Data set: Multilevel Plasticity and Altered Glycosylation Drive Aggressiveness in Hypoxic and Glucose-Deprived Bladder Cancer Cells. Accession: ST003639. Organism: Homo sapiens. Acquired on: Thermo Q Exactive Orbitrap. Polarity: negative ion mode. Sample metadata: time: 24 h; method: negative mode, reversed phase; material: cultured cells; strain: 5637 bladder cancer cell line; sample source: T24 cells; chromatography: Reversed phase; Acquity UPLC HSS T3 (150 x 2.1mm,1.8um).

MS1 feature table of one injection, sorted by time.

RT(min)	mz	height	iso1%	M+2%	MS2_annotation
5.52	195.9060	1.2e6	-	-
5.52	212.8848	1.1e6	-	-
5.52	186.8975	7.5e5	-	-
5.65	174.9558	1.6e7	-	-
5.65	158.9781	2.8e6	-	-
5.65	189.9314	1.8e6	-	-
5.67	145.9411	1.4e6	-	-
5.67	257.9018	6.5e5	-	-
5.72	187.1339	6.1e5	-	-
5.74	319.8905	6.3e5	-	-
5.96	240.9028	9.6e5	-	-
5.98	293.1770	1.1e6	19	-
6.11	223.1013	6.5e5	-	-
6.14	174.9558	1.6e7	-	-
6.22	166.9240	6.1e5	-	-
6.24	146.9608	1.1e6	-	-
6.29	200.0120	6.1e5	-	-
6.31	242.9439	6.6e5	-	-
6.42	304.9156	1.5e6	7	-
6.44	174.9558	1.6e7	-	-
6.44	164.9269	1.9e6	-	-
6.44	279.1611	6.4e5	18	-
6.44	288.9374	6.3e5	-	-
6.51	239.1294	2.2e6	13	-
6.58	327.2301	5.7e5	19	-
6.60	459.2043	1.2e6	30	-
6.62	287.0824	1.9e6	12	-
6.62	303.0547	1.5e6	13	-
6.62	157.1229	1.4e6	10	-
6.71	194.0822	2.9e6	12	-
6.77	242.0828	4.0e6	15	-
6.88	208.9366	8.0e5	-	-
6.93	191.9461	3.2e6	-	-
6.99	255.2337	1.2e6	18	-
6.99	444.3347	9.3e5	23	-
7.04	215.8807	6.2e5	-	-
7.10	210.8675	1.1e6	-	-
7.15	225.9269	7.7e5	-	-
7.34	500.2800	1.2e6	26	-
7.34	143.1071	8.6e5	-	-
7.37	171.1387	9.8e5	12	-
7.39	301.0979	7.0e5	-	-
7.39	313.0796	6.5e5	-	-
7.48	168.8359	5.8e5	-	-
7.50	213.8833	1.3e6	-	-
7.50	175.9684	6.0e5	-	-
7.54	162.8386	5.5e6	-	-
7.59	540.3325	8.8e5	33	-	LPC 16:0, C24H50NO7P [M+HCOO]-
7.63	277.1453	1.0e6	19	-
7.65	160.8417	6.1e6	-	-
7.67	132.8671	2.5e6	-	-
7.67	170.8329	9.1e5	-	-
7.72	183.8481	8.6e5	-	-
7.74	158.9780	2.3e6	-	-
7.74	452.2798	1.0e6	21	-
7.81	283.2651	1.5e6	19	-
7.81	472.3658	1.4e6	25	-
7.83	160.8416	6.9e6	-	-
7.83	162.8386	6.3e6	-	-
7.83	540.3325	3.8e6	27	6
7.85	164.8357	2.0e6	-	-
7.85	176.8430	5.9e5	-	-
7.87	478.2954	6.7e5	-	-
7.92	239.0677	2.6e6	10	-
7.92	134.8646	2.3e6	-	-
7.92	136.8624	7.3e5	-	-
7.96	566.3481	1.3e6	30	5	LPC 18:1, C26H52NO7P [M+HCOO]-
8.05	188.8611	8.8e5	-	-
8.11	478.2954	2.4e6	25	4	LPE 18:1, C23H46NO7P [M-H]-
8.11	233.1550	1.1e6	14	-
8.14	436.2847	1.9e6	24	-
8.16	158.9780	2.0e6	-	-
8.18	566.3481	2.9e6	30	6	LPC 18:1, C26H52NO7P [M+HCOO]-
8.18	343.2289	7.5e5	23	-
8.25	250.1455	2.3e6	16	-
8.25	319.2288	8.8e5	23	-
8.45	146.9653	8.6e6	-	-
8.45	186.8639	1.2e6	-	-
8.45	345.2445	7.0e5	25	-
8.72	776.5478	1.2e6	46	15
8.74	804.5790	7.0e5	49	-
8.76	199.1703	1.6e6	13	-
8.76	165.0404	8.2e5	-	-
8.81	130.9914	5.5e6	-	-
8.81	747.5689	6.2e5	-	-
8.83	182.9883	1.2e7	3	-
8.83	228.9944	2.5e6	5	-
8.94	250.1454	5.2e6	15	-
8.97	209.9491	6.9e5	-	-
8.99	118.9174	6.1e5	-	-
9.08	480.3110	1.6e6	25	4
9.08	263.1660	6.9e5	16	-
9.19	146.0102	1.6e6	-	-
9.22	568.3638	6.8e5	31	-
9.37	169.8336	1.1e6	-	-
9.37	167.8363	9.2e5	-	-
9.40	146.0102	1.9e6	-	-
9.44	197.8079	2.1e6	-	-
9.44	195.8108	1.6e6	-	-
9.44	199.8049	9.4e5	-	-
9.49	134.8939	4.3e6	-	-
9.49	464.3160	8.8e5	25	-
9.58	134.8939	5.9e6	-	-
9.62	146.0102	2.0e6	-	-
9.71	301.2181	8.7e6	22	2
9.80	144.9912	9.4e5	-	-
9.87	146.0102	2.4e6	-	-
9.94	271.2287	8.7e5	16	-	C16H31O3-
9.94	239.0601	6.3e5	-	-
9.99	227.2019	1.4e6	16	-
10.03	187.0133	6.1e5	-	-
10.10	327.2339	2.2e7	24	3
10.10	144.9911	1.4e6	-	-
10.10	283.2440	6.4e5	22	-
10.23	146.0101	3.9e6	-	-
10.23	375.2764	8.3e5	-	-
10.28	303.2338	1.9e7	23	2
10.28	116.9276	5.4e6	-	-
10.28	681.2988	1.0e6	35	-
10.28	698.2891	8.6e5	34	-
10.30	253.2179	1.9e6	17	-
10.30	135.8940	1.6e6	6	-
10.41	329.2496	6.4e6	23	-
10.43	134.8939	1.7e7	-	-
10.43	279.2337	2.5e6	20	-
10.43	135.8940	1.9e6	6	-
10.43	375.2763	1.2e6	21	-
10.43	365.2474	7.9e5	-	-
10.43	172.0392	5.8e5	-	-
10.61	144.9911	2.5e6	-	-
10.61	139.0063	6.0e5	-	-
10.63	161.9131	1.6e6	-	-
10.66	578.3499	1.2e6	28	-
10.70	146.0101	9.9e6	-	-
10.70	144.9911	2.8e6	-	-
10.70	118.0038	1.7e6	-	-
10.70	158.9749	1.4e6	-	-
10.70	305.2494	8.4e5	-	-
10.83	161.9131	2.7e6	-	-
10.83	296.9822	8.1e5	-	-
10.85	158.9749	2.6e6	-	-
10.88	265.1486	9.5e6	13	4
10.90	305.2495	1.5e6	21	-
10.92	144.9911	3.4e6	-	-
10.92	297.1537	9.8e5	21	-
10.96	116.9276	1.2e7	-	-
10.99	245.9847	3.3e6	-	-
10.99	158.9749	3.2e6	-	-
10.99	887.5188	1.6e6	55	44
10.99	914.5380	6.5e5	53	17
11.01	134.8939	2.4e7	0	34
11.01	255.2335	6.0e6	19	-
11.01	115.9198	5.9e6	1	3
11.01	161.9130	3.8e6	-	-
11.01	132.8994	1.2e6	-	-
11.03	135.8940	2.9e6	-	-
11.03	137.8910	8.6e5	-	-
11.05	144.9911	3.9e6	-	-
11.07	146.0101	1.6e7	-	-
11.14	144.9911	4.3e6	-	-
11.16	161.9130	3.0e6	-	-
11.18	281.2493	7.0e6	20	2
11.18	139.0062	1.7e6	-	-
11.18	142.9232	8.9e5	-	-
11.25	146.0101	2.0e7	-	-
11.33	112.9846	1.6e7	2	-
11.33	82.9530	9.5e5	-	-
11.35	146.9652	6.6e6	-	-
11.35	130.9914	2.1e6	-	-
11.40	146.0101	2.3e7	-	-
11.40	144.9911	4.8e6	-	-
11.48	146.0101	2.9e7	-	-
11.53	139.0063	2.3e6	-	-
11.55	180.8785	1.3e6	-	-
11.57	393.2789	1.5e6	21	31
11.57	403.3076	9.0e5	26	-
11.59	144.9911	5.0e6	-	-
11.59	105.9594	2.0e6	-	-
11.59	135.9702	1.8e6	-	-
11.59	185.0214	1.6e6	8	3
11.59	107.0241	6.8e5	-	-
11.61	185.9817	9.0e5	-	-
11.64	248.9737	2.0e7	2	-
11.64	139.0063	3.4e6	4	5
11.64	149.9938	1.4e6	7	-
11.64	93.0083	1.3e6	4	13
11.64	121.0035	5.8e5	-	-
11.64	236.9795	5.8e5	-	-
11.66	146.0101	6.1e7	5	-
11.66	118.0149	2.0e7	4	-
11.66	141.9230	1.9e7	1	3
11.66	125.9280	1.1e7	1	3
11.66	118.0039	9.2e6	6	-
11.66	94.0036	4.1e6	4	-
11.66	109.9986	3.6e6	3	-
11.66	162.0052	3.1e6	9	-
11.66	153.9915	2.8e6	4	-
11.66	121.9987	2.6e6	4	-
11.66	109.0034	2.5e6	4	13
11.66	142.9232	2.2e6	8	-
